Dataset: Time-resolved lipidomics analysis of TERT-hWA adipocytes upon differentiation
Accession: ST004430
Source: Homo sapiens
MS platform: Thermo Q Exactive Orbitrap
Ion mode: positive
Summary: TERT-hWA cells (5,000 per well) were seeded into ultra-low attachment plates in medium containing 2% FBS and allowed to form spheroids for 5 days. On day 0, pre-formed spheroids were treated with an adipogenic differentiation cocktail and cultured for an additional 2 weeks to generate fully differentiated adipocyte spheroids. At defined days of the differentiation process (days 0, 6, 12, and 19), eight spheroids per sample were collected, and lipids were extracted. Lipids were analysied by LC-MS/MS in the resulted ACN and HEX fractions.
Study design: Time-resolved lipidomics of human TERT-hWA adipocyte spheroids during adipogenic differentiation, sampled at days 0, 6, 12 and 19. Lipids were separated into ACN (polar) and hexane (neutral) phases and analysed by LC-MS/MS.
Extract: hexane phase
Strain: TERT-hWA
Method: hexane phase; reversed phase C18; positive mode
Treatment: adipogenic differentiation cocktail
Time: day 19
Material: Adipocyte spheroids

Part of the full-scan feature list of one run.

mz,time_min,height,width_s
308.8908,32.87,3.6e4,22
359.0077,32.87,2.8e4,33
512.8536,32.87,2.6e4,16
580.8409,32.87,2.5e4,14
613.8849,32.87,2.3e4,16
780.8095,32.87,1.5e4,14
267.2324,32.87,1.2e4,57
306.8953,32.92,9.6e4,22
444.8660,32.92,3.3e4,16
376.8782,32.92,2.9e4,19
477.9095,32.92,2.4e4,19
644.8336,32.92,2.1e4,19
341.9340,32.92,1.9e4,22
712.8215,32.92,1.6e4,16
478.9056,32.92,1.6e4,16
342.9296,32.92,1.6e4,22
546.8939,32.92,1.5e4,14
507.8614,32.92,1.4e4,14
254.1394,32.92,1.3e4,27
326.9687,32.92,1.1e4,27
766.7800,32.92,1.0e4,11
696.8478,32.96,2.9e4,19
754.8135,32.96,2.5e4,14
646.7930,32.96,2.4e4,16
764.8350,32.96,2.4e4,16
686.8267,32.96,2.3e4,22
576.8463,32.96,2.3e4,25
584.8030,32.96,2.2e4,19
439.8736,32.96,1.9e4,16
303.8978,32.96,1.9e4,22
822.8010,32.96,1.8e4,14
273.9460,32.96,1.8e4,27
371.8856,32.96,1.7e4,16
652.7904,32.96,1.7e4,14
782.7660,32.96,1.5e4,11
534.8676,32.96,1.1e4,11
298.1870,32.96,9.4e3,41
482.8656,33.01,4.1e4,25
628.8601,33.01,4.0e4,22
550.8527,33.01,3.4e4,22
